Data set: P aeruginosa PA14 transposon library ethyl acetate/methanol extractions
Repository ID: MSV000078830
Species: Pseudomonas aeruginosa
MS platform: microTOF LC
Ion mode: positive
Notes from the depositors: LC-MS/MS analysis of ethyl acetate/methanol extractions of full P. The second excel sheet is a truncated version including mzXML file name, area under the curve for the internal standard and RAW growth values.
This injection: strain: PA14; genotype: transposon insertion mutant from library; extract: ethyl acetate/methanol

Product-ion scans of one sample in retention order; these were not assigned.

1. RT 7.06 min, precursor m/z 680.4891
strong (>30%): 607.3931 552.3272 551.3300 495.2673 439.2080
medium (5-30%): 664.4505 663.4511 609.3936 608.3963 553.3493 539.1823 496.2625 440.2046 384.1440 383.1462 129.1364
weak (<5%): 665.4494 497.2893 495.9982 441.1685 383.3699 364.1724

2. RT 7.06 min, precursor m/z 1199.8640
strong (>30%): 537.3977
medium (5-30%): 685.4379 539.3967 538.3988
weak (<5%): 686.4423

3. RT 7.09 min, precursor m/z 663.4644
strong (>30%): 551.3269 495.2650 439.2024 383.1402
medium (5-30%): 608.3939 607.3905 553.3306 552.3290 497.2644 496.2675 440.2036 328.0863 327.0801
weak (<5%): 554.3227 384.1403 363.1676 308.1112 251.0445 147.1111

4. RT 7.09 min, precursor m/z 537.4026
strong (>30%): 270.0212 144.0073

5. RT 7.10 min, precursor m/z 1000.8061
strong (>30%): 664.4611 663.4543 608.3968 607.3878 552.3295 551.3268 495.2621
medium (5-30%): 665.4655 609.3928 553.3362 496.2728 440.2045 439.1991 338.3483
weak (<5%): 685.4745 681.1259 666.4837 663.8740 629.0306 618.2071 577.4595 557.1325 538.7516 538.4005 419.2266 363.1694 342.2712 340.3556 340.2386 336.1761 334.1640 333.3256 124.1150

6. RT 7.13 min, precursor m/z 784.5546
strong (>30%): 122.0887
medium (5-30%): 607.3896 551.3268 495.2535 439.1909 124.0768 123.0889 87.0292
weak (<5%): 663.4916 499.2617 453.8037 451.3087 383.1562 282.1041

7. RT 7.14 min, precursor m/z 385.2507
strong (>30%): 385.2484 274.1248 273.1208 160.9886
medium (5-30%): 275.1142 231.0848 162.9849 143.9613 102.0002 84.9718

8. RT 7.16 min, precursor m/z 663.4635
strong (>30%): 607.3853 551.3260 495.2631 439.2031 383.1392
medium (5-30%): 608.3934 553.3364 552.3265 497.2732 496.2679 440.2061 384.1442 327.0809
weak (<5%): 661.4464 639.0620 609.3961 551.6516 513.2651 501.1014 442.9666 441.2152 369.0165 363.1685 251.0518 147.1144

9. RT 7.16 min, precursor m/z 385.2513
strong (>30%): 273.1176 160.9893
medium (5-30%): 385.2474 275.1127 274.1265 162.9863 161.9853 118.9655 102.0002
weak (<5%): 276.1093 231.0876 120.9609 84.9719

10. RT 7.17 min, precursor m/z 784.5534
strong (>30%): 122.0882
medium (5-30%): 495.2679 439.2003 124.0787 123.0864
weak (<5%): 664.4782 663.4429 609.3803 607.3936 559.4824 551.3447 386.6583 293.1847 191.1652 118.0757

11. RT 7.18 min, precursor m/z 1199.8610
strong (>30%): 538.3975 537.3935
medium (5-30%): 686.4343 685.4335 539.3959

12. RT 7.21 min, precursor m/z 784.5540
strong (>30%): 122.0891
medium (5-30%): 782.5753 572.3250 495.2623 327.0829 135.0927 124.0796 123.0875
weak (<5%): 663.4435 608.4130 607.4038 442.2023

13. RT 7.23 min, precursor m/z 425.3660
strong (>30%): 423.3250
medium (5-30%): 408.3113 379.2999 273.1524 145.0423

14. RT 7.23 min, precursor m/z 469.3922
strong (>30%): 469.3862
medium (5-30%): 466.3697 453.3440 173.1141 172.1086
weak (<5%): 467.3062 368.3566 259.1259 253.2090 252.0439 207.0833 193.1184 116.0483

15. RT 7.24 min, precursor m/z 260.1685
strong (>30%): 260.1653 175.0577
medium (5-30%): 200.0715 189.0914 188.0727 186.0583 176.0704 155.0592 147.0624 146.0498 133.0411 104.0488

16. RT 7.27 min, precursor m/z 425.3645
strong (>30%): 423.3250
medium (5-30%): 408.2980 407.3034
weak (<5%): 422.2607 421.0697 393.2669 391.2849 377.2539 365.2555 352.2296 351.2374 258.0289 193.9961 188.0146

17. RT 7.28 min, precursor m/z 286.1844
strong (>30%): 188.0681 186.0510 175.0594
medium (5-30%): 284.3310 271.1646 240.1255 230.0885 228.1107 202.0869 200.0713 198.1823 189.0659 187.0544 177.0952 174.0545 172.0755 170.0662 162.0497 147.0605 93.0415 80.9311

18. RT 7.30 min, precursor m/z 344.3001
strong (>30%): 329.2763 328.2639 314.2429 230.1568
medium (5-30%): 342.2524 331.2810 330.2804 301.2505 257.2000 245.1704 244.1622 243.8933 242.0750 240.2339 217.1455

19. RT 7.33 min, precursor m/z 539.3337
strong (>30%): 497.2766
medium (5-30%): 539.3311 537.3942 537.0377 499.2739 498.2888 442.2184 441.2206 419.3447 385.1561 286.1744 255.2411 146.0572
weak (<5%): 515.2910 260.1629

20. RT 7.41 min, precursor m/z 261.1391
strong (>30%): 175.0583 162.0485 160.0666 147.0560 146.0533
medium (5-30%): 189.0723 188.0633 187.0618 163.0563 159.0601 129.0485

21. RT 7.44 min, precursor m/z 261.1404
strong (>30%): 176.0606 175.0580
medium (5-30%): 259.1465 251.9204 248.1007 243.1061 230.1063 207.0908 189.0724 172.0660 159.0601 151.0283 150.0195 147.0595 146.0486

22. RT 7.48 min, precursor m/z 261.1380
strong (>30%): 188.0696 176.0616 175.0570
medium (5-30%): 200.0981 177.0695 174.0503 172.0753 147.0575 146.0494 122.0571

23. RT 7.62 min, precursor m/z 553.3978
strong (>30%): 550.6278 313.1834
medium (5-30%): 551.6385 551.3697 518.5319 316.1910 315.1754 314.1881 263.1989
weak (<5%): 538.5774 473.3343 451.3932 411.3319 365.2325 312.1797 300.3565 299.3568 298.3525 205.0891 179.0949 95.0014

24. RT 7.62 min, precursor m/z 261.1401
strong (>30%): 188.0705 175.0576 146.0511
medium (5-30%): 242.1556 216.1052 207.1022 201.0651 189.0744 172.0762 161.0457 159.0619 151.0300 147.0571 143.0688 105.0267

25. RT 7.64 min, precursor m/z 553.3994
strong (>30%): 313.1831
medium (5-30%): 553.3949 551.6283 550.6310 315.1785 314.1851 263.2024
weak (<5%): 312.1749 299.3457 298.3494 264.2021

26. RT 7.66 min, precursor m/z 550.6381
strong (>30%): 550.6323 313.1821
medium (5-30%): 475.7076 315.1937 314.1873 312.1777 298.3586 263.1996
weak (<5%): 379.1760 197.9584 136.1100

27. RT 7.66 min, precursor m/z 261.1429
strong (>30%): 188.0726 176.0645 175.0581 146.0527
medium (5-30%): 229.1424 190.0746 189.0828 172.0842 162.0500 161.0454 159.0615 142.0638 133.0412

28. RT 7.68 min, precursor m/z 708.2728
strong (>30%): 669.2278 668.2401 667.2372
medium (5-30%): 685.2493 670.2371 667.7387 653.1853 652.1893 651.2027 433.1010 417.1234 383.0825 362.0580 333.0599 317.0345 315.0636 299.0273
weak (<5%): 686.2489 671.2455 669.7507 573.2398 533.2180 477.1446 445.0397 415.1147 400.0849 399.0939 385.0792 384.0930 377.0675 359.0685 351.0576 335.0656 301.0179 279.1360 260.1830

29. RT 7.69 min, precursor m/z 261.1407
strong (>30%): 175.0590
medium (5-30%): 259.1457 249.1471 245.1290 218.1797 214.1126 207.0918 190.0826 188.0644 186.0528 176.0614 158.0495 147.0583 133.0480

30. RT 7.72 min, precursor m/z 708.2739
strong (>30%): 669.2161 668.2333 667.2345
medium (5-30%): 706.4549 685.2419 670.2399 665.4489 654.1952 653.1951 651.1915 562.4371 540.4655 517.1618 477.0659 475.0215 433.1060 409.0933 384.1210 383.0826 376.4587 359.0540 335.0595 333.0611 317.0220 315.0487 308.9300 301.0158 299.0175 279.1130 255.2492 237.0221 226.9453 223.0444 213.9526 161.1326 123.8728

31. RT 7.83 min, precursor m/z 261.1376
strong (>30%): 188.0662 175.0565 146.0586
medium (5-30%): 200.1070 176.0652 159.0690 151.0291 147.0448 131.0629 109.0891

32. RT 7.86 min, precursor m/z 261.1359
strong (>30%): 188.0660 175.0594 147.0618
medium (5-30%): 259.1550 245.1081 242.1433 207.0911 176.0608 159.0684 146.0565 130.0572

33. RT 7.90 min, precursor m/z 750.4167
strong (>30%): 711.3842 710.3763 709.3716
medium (5-30%): 712.3875 694.3356 693.3594 655.2909 653.2929 522.2206 487.1883 485.4998 447.1607 443.2739 419.2387 387.1837 385.1671 317.0503 277.1263 209.1235
weak (<5%): 713.3786 695.3474 639.2857 633.5774 632.4067 631.4232 597.2455 487.3976 276.1509

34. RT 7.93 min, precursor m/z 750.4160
strong (>30%): 711.3775 710.3815 709.3782
medium (5-30%): 712.3963 700.3896 695.3329 694.3539 693.3573 521.2455
weak (<5%): 713.3866 710.9949 707.4843 697.3566 678.3170 655.3187 621.5073 571.2571 570.7850 522.2214 497.4217 475.2605 471.1337 427.2381 392.1164 333.0693 305.1233 217.1075 211.1011 198.0651 159.1331 153.0805

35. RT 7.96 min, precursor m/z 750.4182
strong (>30%): 711.3841 710.3842 709.3822
medium (5-30%): 712.3913 693.3448
weak (<5%): 695.3364 694.3433 667.2735 654.3365 653.4659 575.9897 522.2361 487.1808 401.2057 335.0616 331.1412

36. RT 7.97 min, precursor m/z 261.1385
strong (>30%): 175.0605 159.0655 151.0290 147.0633
medium (5-30%): 210.0836 207.0917 188.0784 186.0597 176.0613 158.0450

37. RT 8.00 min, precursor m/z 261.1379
strong (>30%): 175.0575
medium (5-30%): 201.1178 188.0654 162.0492 159.0607 151.0210 146.0536 133.0405

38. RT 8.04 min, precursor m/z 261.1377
strong (>30%): 175.0586
medium (5-30%): 190.0826 188.0667 151.0291 147.0691 146.0622 91.0352

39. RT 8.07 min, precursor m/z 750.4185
strong (>30%): 711.3903 710.3899 709.3834
medium (5-30%): 750.4089 748.5244 712.3878 694.3392 693.3400 689.5374 617.5128 407.1912 387.2232 331.1538 319.0297 260.1631 226.9474 217.1082 164.1419 161.0128

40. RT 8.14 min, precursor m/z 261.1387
strong (>30%): 188.0653 176.0635 175.0618 147.0635
medium (5-30%): 146.0488 124.0147
